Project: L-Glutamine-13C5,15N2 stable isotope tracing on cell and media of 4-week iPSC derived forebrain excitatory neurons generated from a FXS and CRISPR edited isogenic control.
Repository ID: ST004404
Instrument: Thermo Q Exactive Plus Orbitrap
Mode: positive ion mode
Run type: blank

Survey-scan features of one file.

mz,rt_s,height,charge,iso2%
276.144,351,5.8e5,-,-
200.128,351,5.3e5,-,-
280.126,351,4.8e5,-,-
190.107,351,4.1e5,-,-
126.055,351,4.1e5,-,-
210.196,351,3.1e5,-,-
753.253,351,2.1e5,-,-
461.218,351,2.0e5,-,-
592.177,351,2.0e5,-,-
168.069,351,1.3e5,-,-
515.161,352,8.4e5,-,-
759.267,352,4.0e5,1,-
98.097,352,3.5e5,-,-
330.060,352,3.4e5,-,-
720.295,352,2.1e5,-,-
334.093,352,1.8e5,-,-
572.192,352,1.1e5,-,-
75.056,352,9.6e4,-,-
90.092,354,7.8e5,-,-
138.055,354,6.9e5,-,-
114.066,354,6.7e5,-,-
327.206,354,5.1e5,-,-
95.061,354,4.8e5,-,-
144.066,354,4.3e5,-,-
70.066,354,3.1e5,-,-
710.274,354,2.7e5,-,-
239.082,354,1.8e5,-,-
295.158,354,1.7e5,-,-
328.139,354,1.7e5,-,-
456.207,354,1.5e5,-,-
99.091,354,1.5e5,-,-
200.165,354,1.2e5,-,-
94.066,354,1.1e5,-,-
138.066,354,1.1e5,-,-
115.095,354,1.1e5,-,-
156.150,354,1.0e5,-,-
489.259,354,6.1e4,-,-
182.118,355,1.7e5,-,-
606.251,355,1.1e5,-,-
383.116,355,1.1e5,-,-
214.144,355,9.9e4,-,-
121.040,357,2.3e5,-,-
383.144,357,9.9e4,-,-
161.096,357,9.1e4,-,-
280.290,357,7.2e4,-,-
168.102,357,6.6e4,-,-
115.050,357,6.2e4,-,-
313.176,357,5.9e4,-,-
389.132,358,7.0e5,1,-
384.112,358,4.2e5,-,-
169.097,358,3.7e5,-,-
627.231,358,3.5e5,-,-
273.051,358,1.7e5,-,-
228.196,358,9.8e4,-,-
151.087,358,8.6e4,-,-
511.151,358,7.7e4,-,-
398.232,358,7.6e4,-,-
279.093,358,6.8e4,-,-
206.067,358,6.1e4,-,-
472.176,359,3.6e5,1,-
152.071,359,3.5e5,-,-
280.160,359,1.8e5,-,-
781.248,359,1.5e5,-,-
268.177,359,1.0e5,-,-
161.092,359,1.0e5,-,-
614.160,359,9.7e4,-,-
405.105,359,9.5e4,-,-
112.112,359,7.5e4,-,-
358.116,359,6.8e4,-,-
365.207,359,6.1e4,-,-
184.072,361,1.0e6,1,-
521.170,361,3.4e5,-,-
182.079,361,1.4e5,-,-
562.202,361,1.4e5,-,-
237.091,361,1.3e5,-,-
226.071,361,9.4e4,-,-
111.044,361,9.1e4,-,-
76.076,361,8.1e4,-,-
310.128,361,7.9e4,-,-
188.128,361,7.3e4,-,-
108.081,361,6.6e4,-,-
436.342,361,5.7e4,-,-
137.071,361,5.5e4,-,-
318.095,362,5.4e5,1,-
214.082,362,3.3e5,1,-
482.196,362,2.6e5,1,-
237.087,362,2.5e5,-,-
513.209,362,2.3e5,-,-
208.118,362,1.4e5,-,-
263.093,362,1.1e5,-,-
523.229,362,9.4e4,-,-
169.134,362,7.6e4,-,-
330.118,364,1.8e5,-,-
299.044,364,1.8e5,-,-
543.151,364,1.3e5,-,-
104.071,365,9.9e5,-,-
324.103,365,2.6e5,-,-
194.081,365,1.1e5,-,-
708.511,365,8.5e4,-,-
100.051,365,8.2e4,-,-
180.045,365,6.2e4,-,-
129.055,365,5.1e4,-,-
283.070,367,6.8e5,1,-
124.059,367,9.5e4,-,-
212.087,367,7.2e4,-,-
183.078,367,6.2e4,-,-
494.158,368,8.2e4,-,-
172.170,368,7.8e4,-,-
146.154,368,7.3e4,-,-
136.087,368,7.0e4,-,-
188.038,368,5.7e4,-,-
186.112,368,5.3e4,-,-
298.154,370,1.7e5,-,-
339.264,370,9.6e4,-,-
359.052,370,7.7e4,-,-
124.076,370,6.7e4,-,-
129.074,370,6.0e4,-,-
142.134,370,5.8e4,-,-
163.112,370,5.7e4,-,-
455.185,370,5.3e4,-,-
128.954,371,4.6e5,-,-
124.087,371,3.7e5,-,-
323.062,371,1.1e5,-,-
264.108,371,9.4e4,-,-
227.086,371,9.4e4,-,-
151.087,371,9.0e4,-,-
124.041,371,8.9e4,-,-
156.991,371,7.9e4,-,-
127.123,371,7.4e4,-,-
132.077,371,6.5e4,-,-
183.113,371,5.6e4,-,-
310.150,371,5.3e4,-,-
389.034,371,5.2e4,-,-
226.180,371,5.0e4,-,-
144.928,372,1.4e5,-,-
201.160,372,7.0e4,-,-
165.068,372,5.6e4,-,-
125.108,374,3.2e5,-,-
185.165,374,2.0e5,-,-
221.075,374,1.3e5,-,-
135.092,374,8.7e4,-,-
159.076,374,8.7e4,-,-
154.098,374,6.9e4,-,-
236.149,374,6.2e4,-,-
133.076,374,5.9e4,-,-
128.090,374,4.9e4,-,-
220.098,375,6.6e5,-,-
202.074,375,4.9e5,-,-
220.085,375,2.9e5,-,-
278.101,375,2.7e5,-,-
89.055,375,1.4e5,-,-
526.204,375,9.9e4,-,-
123.092,375,6.9e4,-,-
101.060,375,5.8e4,-,-
146.092,375,5.7e4,-,-
261.121,375,5.7e4,-,-
190.144,377,2.7e5,-,-
238.108,377,1.8e5,-,-
202.043,377,1.4e5,-,-
328.295,377,5.6e4,-,-
289.102,378,8.2e5,1,-
96.081,378,7.0e5,-,-
127.050,378,4.4e5,-,-
204.064,378,2.1e5,-,-
140.038,378,2.1e5,-,-
180.087,378,1.7e5,-,-
206.139,378,1.5e5,-,-
105.045,378,1.5e5,-,-
330.129,378,1.4e5,-,-
178.107,378,1.3e5,-,-
305.076,378,9.3e4,-,-
192.087,378,7.5e4,-,-
400.244,378,7.5e4,-,-
167.118,378,6.6e4,-,-
227.139,378,6.3e4,-,-
326.280,378,5.6e4,-,-
74.061,380,7.8e5,-,-
266.123,380,6.3e5,-,-
279.159,380,2.5e5,-,-
314.139,380,2.4e5,-,-
356.185,380,2.4e5,-,-
336.120,380,1.4e5,-,-
75.058,380,1.3e5,-,-
176.092,380,1.2e5,-,-
396.195,380,1.1e5,-,-
170.129,380,1.0e5,-,-
284.331,380,9.7e4,-,-
300.158,380,8.3e4,-,-
128.082,380,7.7e4,-,-
81.070,380,4.5e4,-,-
297.159,381,4.7e5,-,-
92.037,381,4.1e5,-,-
162.076,381,3.9e5,-,-
221.092,381,3.5e5,-,-
267.120,381,2.9e5,-,-
356.218,381,2.3e5,-,-
304.079,381,2.0e5,-,-
213.123,381,1.9e5,-,-
418.177,381,1.4e5,-,-
186.124,381,1.1e5,-,-
